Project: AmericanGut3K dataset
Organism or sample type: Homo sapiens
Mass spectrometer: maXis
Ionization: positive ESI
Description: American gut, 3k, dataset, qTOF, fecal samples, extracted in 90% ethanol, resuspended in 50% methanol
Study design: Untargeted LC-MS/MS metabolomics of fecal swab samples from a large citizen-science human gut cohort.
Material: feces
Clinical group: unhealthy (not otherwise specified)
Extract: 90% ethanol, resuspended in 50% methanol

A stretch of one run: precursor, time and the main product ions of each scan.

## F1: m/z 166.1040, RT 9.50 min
strong (>30%): 124.0866
medium (5-30%): 83.0592 84.0453 107.0579 124.0538 125.0716 148.0873 149.0826 150.0561

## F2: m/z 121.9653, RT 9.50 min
strong (>30%): 121.9646
medium (5-30%): 122.0731 122.1002

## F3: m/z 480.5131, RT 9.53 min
strong (>30%): 480.5089
medium (5-30%): 98.9836 124.9385 168.0336 184.0967 197.0689 211.1230 253.0441 256.2648 268.1712 282.2849 283.1791 284.8125 286.9636 311.1235 311.2004 321.0888 326.3493 411.1646 415.3412 449.2546 462.3897 471.1732 478.3030 478.8245
weak (<5%): 308.3259

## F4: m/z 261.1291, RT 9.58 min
strong (>30%): 261.1311
medium (5-30%): 133.0781 147.0767 151.1029 200.0790 202.0969 204.0945 206.1128 220.8681 259.2823

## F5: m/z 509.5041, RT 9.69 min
strong (>30%): 254.2484 271.2704 282.2805 509.5083
medium (5-30%): 97.1017 197.0034 226.2186 229.1454 250.2579 253.2465 254.2199 254.2897 255.1932 255.2439 256.2545 281.2909 283.2825 299.3098 300.3039 301.2971 310.3066 314.2809 327.3383 465.3748 487.0762 506.3340 506.4591 507.3230

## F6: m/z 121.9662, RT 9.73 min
strong (>30%): 121.9655
medium (5-30%): 83.0572
weak (<5%): 80.9400

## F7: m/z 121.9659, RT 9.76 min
strong (>30%): 121.9662
weak (<5%): 105.0409

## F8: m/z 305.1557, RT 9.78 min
strong (>30%): 305.1567
medium (5-30%): 90.9760 91.0519 124.0850 212.2379 235.0980
weak (<5%): 190.0135

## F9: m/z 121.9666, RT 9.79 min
strong (>30%): 121.9659
weak (<5%): 95.0584 120.0801

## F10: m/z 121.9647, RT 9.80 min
strong (>30%): 121.9653
medium (5-30%): 122.0970
weak (<5%): 121.9433 122.0600

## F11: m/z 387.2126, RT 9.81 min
strong (>30%): 80.9472 341.1917 341.3215 385.2570 385.2932
medium (5-30%): 82.9440 89.0564 90.9758 218.9963

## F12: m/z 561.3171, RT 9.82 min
strong (>30%): 559.3784 561.3245
medium (5-30%): 124.0847 165.0480 170.0203 183.0652 199.0591 225.9091 233.0287 282.2779 283.2778 310.3079 311.3170 327.8828 361.9408 371.2319 445.1393 457.2737 479.3143 497.0260 515.3257 516.3187 517.7974 522.9955 558.3822 559.5205
